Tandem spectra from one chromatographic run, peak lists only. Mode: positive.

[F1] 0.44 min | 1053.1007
mz,intensity
922.0101,999
923.0114,222
121.0630,125
133.0934,89
190.0145,83
177.0028,82
136.0591,65
693.5115,52
220.0298,50
784.2953,50
310.0815,49
132.1000,43
924.0103,41

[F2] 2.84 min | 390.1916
mz,intensity
149.0234,999
213.0823,241
266.8231,195
203.0614,168
265.1535,163
165.1380,158
365.1405,158
128.0868,154
334.1701,154
295.1541,152
385.1402,152
83.0582,149
308.0614,147
314.0917,147
84.0413,145
183.0779,140
181.0588,135
236.1153,135
110.0688,133
132.1068,133
222.0719,133
228.1051,133
136.0735,131
169.0999,126
189.0929,126
288.1069,126
329.1922,126
353.8938,126

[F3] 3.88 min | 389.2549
mz,intensity
205.1294,999
216.1166,317
202.1058,292
123.1157,258
178.1186,232
149.0249,222
206.1343,205
285.1863,158
253.1761,153
143.0903,143
221.1309,141
60.9635,138
184.1398,138
274.8773,134
326.1372,134
131.0055,126
313.1306,126
271.0806,124
275.9164,124
84.0886,117
121.0322,117
175.0588,115
292.8942,113
355.0764,113
210.2048,109
266.0865,109
102.0872,107
149.0479,107

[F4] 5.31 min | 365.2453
mz,intensity
233.1904,999
217.1558,203
112.0358,147
115.0372,139
84.0776,131
120.9972,129
279.0952,129
166.8641,127
126.0542,123
136.9344,123
202.1052,123
219.8703,117
234.2251,111
231.1201,107
234.1973,107
145.0583,97
164.1405,97
165.0638,97
192.1364,97
342.2341,95
182.0631,93
245.1497,93
245.1995,93
191.9546,91
170.0816,89
199.0728,89
261.0808,89
319.1850,89

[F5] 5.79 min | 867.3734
mz,intensity
453.1689,999
454.1726,327
437.1889,197
455.1797,133
467.0532,75
226.9474,67
681.0086,67
140.0739,66
609.0051,64
683.1164,61
452.5230,59
176.0622,58
355.1435,57
202.9960,55
648.1934,55
708.7426,55
659.7734,54
783.1196,54
217.1258,53
352.2797,52
583.1296,52
757.2092,52
324.9748,51
603.6014,51
416.6643,50
707.7797,50
542.1664,48
507.3764,46

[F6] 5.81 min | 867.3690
mz,intensity
453.1676,999
454.1709,463
437.1953,240
455.1729,131
556.1592,80
486.2603,71
216.9704,69
453.9331,67
430.3761,65
456.9821,65
174.8744,63
453.4153,63
649.0079,63
499.0508,62
353.0036,60
603.5326,57
451.4745,56
566.0899,56
184.0774,55
519.2747,55
149.9907,54
438.2007,54
319.0177,53
590.1826,53
658.3287,53
122.0687,52
671.0383,52
747.3022,51

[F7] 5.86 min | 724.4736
mz,intensity
437.1943,999
438.1968,398
439.1963,127
184.0747,83
146.9798,79
233.0428,79
454.1563,75
417.1631,72
599.0286,72
437.7520,70
251.0576,69
133.0954,68
481.1321,68
162.0889,67
436.1978,66
353.0671,65
499.2018,61
534.7717,61
388.9893,60
699.4901,60
286.9973,59
355.2293,57
337.2725,56
427.2271,56
443.0875,55
437.0078,54
338.9319,53
438.2595,53

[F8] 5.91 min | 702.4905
mz,intensity
288.2898,999
289.2941,287
437.1929,139
184.0766,102
290.2951,65
185.2065,57
438.1984,55
160.9092,47
481.1409,43
286.0081,43
471.3802,43
120.0782,42
61.0100,37
279.1214,37
460.8018,37
291.3614,36
280.1020,36
479.6987,36
418.7196,35
119.0826,34
216.8620,34
282.8768,34
170.0424,32
186.0762,32
209.9192,32
371.0052,32
338.2663,32
412.2287,32

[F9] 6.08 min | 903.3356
mz,intensity
489.1363,999
491.1325,575
490.1428,372
437.1945,219
492.1385,194
628.5359,120
867.3566,118
140.8490,114
280.1886,94
486.2956,94
494.1385,92
574.2542,91
416.2147,87
263.1241,86
428.0001,86
350.0111,84
550.0493,84
487.2253,82
729.9664,82
415.2128,81
729.1019,81
471.1735,79
486.2035,77
185.0173,76
437.2906,76
348.0317,74
489.1865,74
341.2894,72

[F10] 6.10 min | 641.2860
mz,intensity
367.1498,999
300.1134,820
367.6522,487
434.1872,443
233.0756,280
437.1910,260
435.6910,235
227.1720,233
161.0985,215
301.1128,208
438.2042,208
166.0397,200
434.6844,191
435.1879,189
302.1055,145
315.1313,128
229.1959,122
436.1871,117
513.1868,115
525.1873,115
246.2213,112
119.0826,110
368.6620,110
292.9789,108
429.1812,108
376.1577,105
376.6552,105
225.0945,100

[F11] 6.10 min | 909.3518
mz,intensity
437.1943,999
438.1956,333
499.1663,319
495.1505,157
491.1331,134
497.1540,117
500.1741,84
453.1516,77
439.2052,61
490.1417,61
492.1372,61
493.1442,55
496.1717,55
472.1763,50
437.3863,46
867.3528,45
281.1368,43
300.1057,41
677.0769,41
471.1696,41
471.1043,40
493.7365,40
319.0463,38
185.0092,35
410.3261,35
437.1161,35
183.8079,34
144.1570,34

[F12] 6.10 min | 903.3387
mz,intensity
489.1356,999
491.1350,309
490.1415,211
471.1660,161
415.2292,119
437.1953,112
507.1483,88
490.2457,87
135.0806,85
340.3023,80
185.0092,78
313.2850,77
398.2399,74
492.1349,74
119.0848,71
494.1120,70
437.2367,69
191.1209,66
226.0678,66
864.5469,66
488.2351,65
434.1828,63
454.1566,58
562.4025,58
517.1844,57
716.6601,56
485.1697,55
493.1310,54

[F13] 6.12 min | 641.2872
mz,intensity
300.1116,999
367.1476,818
434.1896,331
233.0746,224
437.1891,179
434.6894,165
368.1527,125
435.2035,123
434.7630,114
301.1111,111
302.1077,100
119.0830,94
165.0381,80
200.0865,80
438.1960,80
247.0956,77
435.6825,77
302.1341,75
175.0402,70
291.1061,70
236.0936,69
472.1653,69
224.1263,67
369.1508,67
376.1462,66
272.1057,65
370.1483,65
234.0698,60

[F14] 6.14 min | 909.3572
mz,intensity
437.1948,999
438.1954,233
491.1357,154
495.1514,150
499.1671,133
489.1291,105
439.1952,95
472.1630,91
471.1686,76
492.1385,68
496.1566,67
155.1396,63
367.1408,62
437.1454,59
295.1163,57
490.1428,57
383.0983,55
497.2589,55
352.9031,54
678.7593,54
415.2094,52
437.3200,52
491.2872,52
419.1839,47
119.0827,46
283.0209,46
437.2834,46
422.0254,45

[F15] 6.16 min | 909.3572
mz,intensity
437.1968,999
491.1299,290
496.1499,281
499.1699,279
495.1505,218
437.2529,194
438.1983,163
261.2220,145
455.1528,141
303.8885,139
463.2034,124
495.2882,116
439.1881,114
458.5051,114
491.2134,114
490.1610,112
498.1458,112
656.1583,110
386.0727,106
651.1422,104
361.9790,100
773.3101,100
509.1556,94
424.9174,92
437.7274,92
799.4641,92
580.7991,90
620.2065,86

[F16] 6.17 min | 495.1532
mz,intensity
437.1930,999
438.1945,210
185.1364,113
353.0301,112
104.1035,108
136.9367,108
244.0024,108
161.0909,105
219.0957,100
385.0422,92
97.9874,90
420.0756,90
344.8499,89
367.0799,89
243.1555,87
157.0918,84
322.0216,84
169.0513,82
202.1019,77
303.1118,77
185.0119,76
233.0491,76
128.0641,74
471.2037,74
431.2429,71
439.1960,69
136.0889,67
275.0517,67

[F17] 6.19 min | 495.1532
mz,intensity
437.1927,999
438.2086,175
192.9418,171
184.0776,161
84.0805,152
337.1159,152
289.8672,150
346.3022,143
259.9096,136
270.1483,131
220.9297,129
267.2646,126
198.9885,124
324.1404,124
259.0707,117
310.0949,112
344.0530,112
277.0763,110
336.2514,110
124.9896,108
176.0674,105
433.1388,105
239.1148,103
381.1554,103
470.9966,101
239.0472,96
272.9786,96
305.1442,96

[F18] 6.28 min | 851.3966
mz,intensity
437.1939,999
438.1948,160
241.1817,101
135.0080,100
87.1103,98
807.9594,95
745.0923,94
667.8566,87
349.2490,86
595.0896,86
694.9553,80
152.0672,78
375.2559,75
439.1963,74
599.9097,74
633.3392,74
808.0408,74
353.0485,72
437.2480,71
512.2324,71
577.5265,71
218.1139,69
398.7873,69
101.0612,68
461.8436,68
438.2513,66
527.0633,66
659.9619,66

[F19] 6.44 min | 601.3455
mz,intensity
323.1616,999
324.1615,254
227.1270,97
445.2075,90
226.1096,87
359.1592,87
472.1576,84
142.0263,81
243.1398,80
328.1862,80
457.1607,77
351.0382,76
364.1909,73
301.1741,71
140.1421,68
264.2087,68
325.2256,68
435.3225,68
173.0131,67
184.1314,67
220.1355,67
545.2114,67
335.1545,66
527.9902,66
219.1688,64
265.9369,63
325.1574,63
449.0030,61

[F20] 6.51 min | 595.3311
mz,intensity
335.1531,999
353.1608,417
317.1407,362
595.3225,275
539.2671,273
336.1616,214
119.0500,172
451.2130,166
249.0834,161
535.0244,155
165.0660,150
301.1759,150
218.1167,148
313.2670,137
593.3544,133
258.2231,129
318.1489,126
323.1815,118
359.2380,118
314.1296,111
335.1956,111
339.1492,109
201.0518,102
244.0797,102
321.1757,102
358.1575,102
335.3803,100
315.1416,96

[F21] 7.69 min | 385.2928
mz,intensity
385.2925,999
324.3271,301
325.3303,115
277.1058,93
181.0450,86
89.0543,76
209.1192,76
122.1082,74
97.0607,71
127.0559,71
142.0712,67
267.2675,61
326.3304,59
237.1238,58
341.2891,55
107.0693,53
173.0077,53
121.0670,52
164.9843,52
340.3130,52
189.0378,49
306.0612,49
238.2516,43
264.1277,43
313.2108,39
327.2683,36
185.0820,35
381.2054,32

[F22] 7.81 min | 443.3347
mz,intensity
443.3340,999
280.1618,165
143.0325,154
341.3211,145
353.3248,133
128.0887,122
149.1349,122
149.0961,119
74.0357,113
102.0870,113
135.1165,113
340.3249,113
237.1085,111
239.0777,111
136.0749,109
264.9684,109
355.1805,107
441.4404,107
165.0891,106
191.1042,104
239.2375,102
283.2670,102
184.0753,98
437.0285,98
87.0397,95
225.1003,95
183.1723,89
221.0802,89

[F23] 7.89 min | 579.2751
mz,intensity
579.2728,999
575.4161,271
576.4252,199
519.2986,197
577.4343,188
375.2324,169
269.1067,153
295.1670,151
119.0853,148
306.1550,148
229.1625,146
406.1445,146
377.2026,144
224.0753,137
98.9796,134
202.1017,132
276.0081,132
307.1540,132
326.1579,132
159.0836,130
447.3276,127
157.1015,125
395.2322,125
464.2643,125
257.1604,123
256.1955,121
476.3344,121
327.1639,116

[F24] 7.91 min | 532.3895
mz,intensity
532.3887,999
117.0908,251
116.0777,230
304.1549,203
226.1214,191
346.3128,191
266.9296,188
388.2469,182
181.0530,165
285.1816,159
93.0643,156
177.0736,156
355.2704,153
122.9708,150
243.2761,150
294.1673,150
335.1911,150
198.1060,147
388.2899,143
264.2634,140
332.9566,140
391.2136,140
184.0720,138
231.1348,138
241.1136,138
401.7460,138
402.3877,138
249.1086,129

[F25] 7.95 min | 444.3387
mz,intensity
444.3383,999
162.0714,124
163.0116,115
180.9463,110
374.7711,107
189.0326,106
313.2112,102
433.7978,102
86.0947,101
133.0680,93
129.0988,91
334.3041,88
214.1280,84
85.0281,83
401.7305,81
331.2219,80
138.9727,76
256.0941,75
258.9587,75
261.1292,75
353.3775,75
328.2692,73
303.2754,70
145.0941,68
376.9639,67
184.0668,65
207.0663,63
192.9749,62

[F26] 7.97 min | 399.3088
mz,intensity
399.3089,999
366.4098,170
130.0491,97
256.3103,95
123.0811,90
314.2109,87
107.0447,83
261.0645,81
265.2760,80
357.1803,73
345.9654,72
186.1058,70
205.0459,70
177.1610,69
95.0792,67
147.0401,67
125.0095,66
238.2486,66
214.0958,65
214.9402,65
264.2700,65
295.2014,62
160.0932,59
162.0510,59
127.1053,58
185.0659,55
206.8860,53
313.2074,53

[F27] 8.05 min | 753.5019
mz,intensity
388.2465,999
184.0725,267
389.2484,236
390.2521,84
361.2776,82
146.9800,73
164.0079,72
133.0977,62
201.1675,60
185.0794,53
95.0817,52
171.1199,49
697.4943,49
135.1120,45
278.1425,44
216.1805,43
265.2619,40
709.5159,40
749.5803,40
121.1022,40
161.1413,40
105.0671,39
237.1422,39
269.2341,39
276.1249,39
368.3546,38
203.0468,38
579.2283,38

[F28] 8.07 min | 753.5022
mz,intensity
184.0725,999
388.2478,703
149.1279,292
389.2502,229
146.9829,208
361.2744,149
363.2900,145
431.2345,141
151.1494,140
262.1191,132
697.4896,132
167.1029,125
409.3764,125
707.4781,121
387.3039,119
397.2369,117
185.0768,113
388.3609,113
392.2881,113
377.2727,112
127.1434,110
621.0681,110
123.1164,108
276.1235,104
390.3220,104
692.5942,104
364.2919,102
124.9985,100

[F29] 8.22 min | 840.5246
mz,intensity
184.0741,999
782.5621,532
578.5283,319
577.5161,284
185.0865,257
723.4849,243
577.5724,231
434.2600,227
783.5661,192
86.0935,181
433.2597,174
531.2797,151
599.5103,149
542.4904,144
505.2965,142
439.2896,140
783.6203,137
656.5691,135
721.4813,135
722.4695,135
725.5555,135
697.6130,133
838.5992,133
265.2729,131
125.0096,126
265.2502,124
666.5253,124
756.5570,124

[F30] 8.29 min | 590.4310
mz,intensity
590.4279,999
94.0758,209
99.0430,177
262.9307,167
118.0834,164
301.1707,162
416.1936,159
185.0876,156
299.1422,156
417.2092,148
387.2491,146
123.0745,143
319.2487,143
321.2799,143
347.2052,143
587.8817,143
172.0939,138
179.1218,138
232.1910,138
405.1721,138
320.6959,130
396.2707,130
277.1656,127
354.2336,125
502.2847,125
577.5314,119
88.9437,117
196.0968,117

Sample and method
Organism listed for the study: Homo sapiens
Acquired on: maXis
Preparation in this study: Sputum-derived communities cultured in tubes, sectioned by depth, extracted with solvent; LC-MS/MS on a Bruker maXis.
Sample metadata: material: sputum culture section; treatment: tobramycin
Dataset: 3D WinCF Tubes
